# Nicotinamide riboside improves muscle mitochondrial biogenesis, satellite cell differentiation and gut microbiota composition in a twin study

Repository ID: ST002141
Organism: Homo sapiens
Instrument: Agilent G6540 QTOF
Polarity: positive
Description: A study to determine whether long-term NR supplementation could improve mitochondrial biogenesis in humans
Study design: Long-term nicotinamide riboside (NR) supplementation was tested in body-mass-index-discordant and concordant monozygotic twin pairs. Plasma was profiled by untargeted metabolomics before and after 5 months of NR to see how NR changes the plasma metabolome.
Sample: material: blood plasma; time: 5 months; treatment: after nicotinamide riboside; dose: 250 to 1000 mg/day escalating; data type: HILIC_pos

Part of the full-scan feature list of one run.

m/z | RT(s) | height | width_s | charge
424.199 | 273 | 5.1e2 | 3 | -
69.070 | 273 | 4.4e2 | 3 | -
208.137 | 273 | 4.3e2 | 10 | -
644.398 | 273 | 1.7e3 | 2 | 1
212.144 | 273 | 1.1e3 | 35 | -
142.096 | 273 | 7.0e2 | 11 | -
111.055 | 273 | 4.1e2 | 10 | -
266.222 | 274 | 9.1e2 | 8 | -
257.223 | 274 | 4.7e2 | 9 | -
469.433 | 274 | 4.6e2 | 5 | -
430.162 | 274 | 4.3e2 | 15 | -
180.050 | 274 | 7.8e2 | 7 | -
322.284 | 274 | 6.8e2 | 10 | -
251.150 | 274 | 5.3e2 | 6 | -
211.143 | 274 | 4.2e2 | 9 | -
239.150 | 276 | 9.2e2 | 23 | -
288.226 | 276 | 4.7e2 | 9 | -
483.411 | 276 | 9.8e2 | 7 | -
227.173 | 276 | 7.3e2 | 7 | -
193.143 | 276 | 6.5e2 | 7 | -
251.187 | 276 | 5.7e2 | 2 | -
123.055 | 276 | 4.1e2 | 9 | -
155.081 | 277 | 4.1e2 | 8 | -
114.092 | 277 | 4.1e2 | 5 | -
105.954 | 277 | 1.0e3 | 21 | -
336.315 | 277 | 9.4e2 | 18 | -
337.141 | 277 | 9.2e2 | 3 | -
282.279 | 277 | 5.8e2 | 15 | -
208.133 | 277 | 5.4e2 | 15 | -
223.153 | 277 | 5.4e2 | 7 | -
145.985 | 277 | 4.7e2 | 7 | -
151.096 | 278 | 2.3e3 | 37 | -
122.054 | 278 | 9.4e2 | 9 | -
130.050 | 278 | 7.4e2 | 3 | -
435.323 | 278 | 4.4e2 | 4 | -
89.059 | 278 | 4.1e2 | 8 | -
158.067 | 279 | 1.5e3 | 15 | -
239.148 | 279 | 1.0e3 | 3 | -
359.126 | 279 | 7.0e2 | 9 | -
469.394 | 279 | 4.9e2 | 7 | -
146.080 | 279 | 4.8e2 | 6 | -
557.441 | 279 | 4.7e2 | 5 | -
175.107 | 279 | 4.6e2 | 2 | -
483.406 | 279 | 8.7e2 | 4 | -
272.234 | 279 | 6.2e2 | 10 | -
203.064 | 279 | 5.6e2 | 7 | -
644.495 | 279 | 4.2e2 | 6 | -
570.459 | 280 | 1.5e3 | 9 | -
224.129 | 280 | 1.1e3 | 15 | 1
241.155 | 280 | 1.0e3 | 7 | -
382.379 | 280 | 7.9e2 | 6 | -
453.397 | 280 | 6.2e2 | 10 | -
628.496 | 280 | 5.1e2 | 20 | -
295.210 | 280 | 4.9e2 | 7 | -
672.527 | 280 | 3.9e2 | 6 | -
146.980 | 280 | 2.6e3 | 38 | -
80.948 | 280 | 6.1e2 | 13 | -
708.495 | 280 | 4.7e2 | 20 | -
237.232 | 280 | 4.1e2 | 16 | -
234.222 | 280 | 3.9e2 | 5 | -
413.266 | 281 | 5.8e2 | 5 | -
685.433 | 281 | 4.3e2 | 2 | -
173.079 | 282 | 1.7e3 | 4 | -
1587.695 | 282 | 7.2e2 | 10 | -
1247.257 | 282 | 6.1e2 | 9 | -
1077.295 | 282 | 6.0e2 | 3 | -
385.288 | 282 | 5.7e2 | 5 | -
406.326 | 282 | 5.6e2 | 9 | -
1316.750 | 282 | 5.0e2 | 10 | -
444.335 | 282 | 4.2e2 | 7 | -
399.306 | 283 | 1.4e3 | 7 | -
413.322 | 283 | 6.9e2 | 10 | -
304.100 | 284 | 1.8e3 | 3 | -
1451.722 | 284 | 1.0e3 | 9 | 1
251.137 | 284 | 5.9e2 | 4 | -
575.409 | 284 | 4.8e2 | 3 | -
65.605 | 284 | 4.2e2 | 7 | -
457.347 | 284 | 6.2e2 | 8 | 1
54.924 | 284 | 5.5e2 | 7 | -
473.341 | 284 | 5.4e2 | 7 | -
736.857 | 284 | 5.2e2 | 6 | -
668.868 | 284 | 4.9e2 | 4 | -
839.335 | 284 | 4.0e2 | 4 | -
1383.230 | 285 | 6.2e2 | 9 | -
517.366 | 285 | 5.9e2 | 4 | -
1077.795 | 285 | 4.7e2 | 7 | -
355.279 | 285 | 8.8e2 | 6 | -
1179.268 | 285 | 6.8e2 | 7 | 2
259.150 | 285 | 6.0e2 | 14 | -
531.383 | 285 | 5.7e2 | 7 | -
1553.704 | 285 | 5.7e2 | 7 | -
487.360 | 286 | 8.7e2 | 7 | -
1451.202 | 286 | 4.8e2 | 5 | -
907.320 | 286 | 4.5e2 | 6 | -
400.310 | 286 | 4.1e2 | 8 | -
77.071 | 286 | 3.9e2 | 6 | -
1008.801 | 287 | 1.3e3 | 9 | -
872.830 | 287 | 1.1e3 | 9 | -
1281.251 | 287 | 5.9e2 | 9 | -
1485.217 | 287 | 5.8e2 | 7 | -
1417.231 | 287 | 5.5e2 | 7 | -
1213.271 | 287 | 5.3e2 | 7 | 2
1145.282 | 287 | 4.4e2 | 8 | -
92.981 | 287 | 4.4e2 | 5 | -
331.211 | 287 | 4.0e2 | 4 | -
1144.774 | 287 | 1.4e3 | 7 | -
1212.763 | 287 | 1.3e3 | 9 | 1
940.817 | 287 | 1.3e3 | 9 | -
443.332 | 287 | 1.3e3 | 9 | -
1484.713 | 287 | 8.9e2 | 9 | -
1315.242 | 287 | 8.7e2 | 3 | 2
1587.194 | 287 | 5.8e2 | 7 | -
429.317 | 287 | 5.7e2 | 12 | -
1451.223 | 287 | 5.0e2 | 9 | -
341.266 | 287 | 4.7e2 | 7 | -
704.865 | 287 | 4.2e2 | 10 | -
975.311 | 287 | 4.2e2 | 7 | -
501.374 | 287 | 3.9e2 | 10 | -
1450.718 | 288 | 2.5e3 | 10 | -
1586.692 | 288 | 2.1e3 | 9 | -
1518.704 | 288 | 2.1e3 | 8 | 1
140.068 | 288 | 1.7e3 | 14 | -
1348.737 | 288 | 1.2e3 | 9 | -
1280.752 | 288 | 1.1e3 | 9 | -
355.282 | 288 | 1.0e3 | 5 | -
1519.211 | 288 | 7.6e2 | 7 | -
1111.283 | 288 | 6.5e2 | 9 | 2
1043.294 | 288 | 5.0e2 | 6 | -
873.328 | 288 | 4.2e2 | 6 | -
941.316 | 288 | 4.1e2 | 9 | -
1076.790 | 288 | 1.5e3 | 9 | -
907.824 | 288 | 1.1e3 | 10 | -
1416.725 | 288 | 9.4e2 | 9 | 1
369.296 | 288 | 6.1e2 | 6 | -
1003.789 | 288 | 4.0e2 | 4 | -
230.158 | 289 | 9.4e2 | 14 | -
261.131 | 289 | 5.0e2 | 11 | -
1241.745 | 289 | 4.7e2 | 4 | -
772.846 | 289 | 4.5e2 | 10 | -
1220.760 | 289 | 4.3e2 | 4 | -
1213.259 | 290 | 6.7e2 | 3 | -
908.816 | 290 | 4.7e2 | 5 | -
880.825 | 290 | 4.3e2 | 9 | -
1576.660 | 290 | 4.2e2 | 4 | -
1508.673 | 290 | 3.9e2 | 3 | -
145.985 | 290 | 3.9e2 | 6 | -
1372.700 | 290 | 7.4e2 | 4 | -
559.517 | 290 | 5.9e2 | 21 | -
245.135 | 290 | 5.9e2 | 12 | -
210.159 | 290 | 5.5e2 | 13 | -
1071.782 | 290 | 4.8e2 | 6 | -
239.151 | 290 | 4.6e2 | 5 | -
141.103 | 290 | 4.4e2 | 7 | -
255.097 | 291 | 1.9e3 | 3 | -
540.886 | 291 | 1.1e3 | 10 | -
360.321 | 291 | 6.9e2 | 11 | -
1168.742 | 291 | 6.7e2 | 6 | -
1440.684 | 291 | 6.4e2 | 6 | -
138.055 | 291 | 6.3e2 | 7 | -
283.174 | 291 | 4.5e2 | 8 | -
105.954 | 291 | 9.6e2 | 13 | -
896.794 | 291 | 7.8e2 | 12 | -
142.097 | 291 | 7.5e2 | 5 | -
948.807 | 291 | 7.4e2 | 6 | -
964.777 | 291 | 6.9e2 | 10 | -
1304.716 | 291 | 6.6e2 | 5 | -
308.294 | 291 | 5.9e2 | 4 | -
157.132 | 291 | 5.5e2 | 6 | -
295.941 | 291 | 5.5e2 | 4 | -
1084.786 | 291 | 5.5e2 | 4 | -
1236.725 | 291 | 5.1e2 | 9 | -
1288.743 | 291 | 5.0e2 | 5 | -
122.096 | 291 | 4.9e2 | 5 | -
161.128 | 292 | 1.7e3 | 5 | -
608.874 | 292 | 1.7e3 | 10 | -
1032.763 | 292 | 7.4e2 | 13 | -
251.181 | 292 | 4.5e2 | 6 | -
744.847 | 292 | 4.4e2 | 12 | -
380.332 | 293 | 7.5e2 | 8 | -
336.308 | 293 | 5.7e2 | 4 | -
1009.862 | 293 | 5.1e2 | 2 | -
198.052 | 293 | 1.2e3 | 2 | -
194.022 | 293 | 1.2e3 | 3 | -
465.970 | 293 | 1.1e3 | 2 | -
104.053 | 293 | 1.0e3 | 2 | -
397.981 | 293 | 9.2e2 | 2 | -
533.955 | 293 | 8.9e2 | 2 | -
601.943 | 293 | 8.9e2 | 4 | -
873.889 | 293 | 8.0e2 | 2 | -
737.917 | 293 | 7.4e2 | 2 | -
669.927 | 293 | 7.1e2 | 3 | -
941.878 | 293 | 6.7e2 | 2 | -
527.431 | 293 | 6.7e2 | 15 | -
571.457 | 293 | 5.9e2 | 13 | -
237.168 | 293 | 5.0e2 | 10 | -
173.079 | 294 | 1.8e3 | 21 | -
217.105 | 294 | 1.6e3 | 21 | -
133.032 | 294 | 1.3e3 | 3 | -
284.909 | 294 | 8.1e2 | 9 | -
685.433 | 294 | 4.7e2 | 17 | -
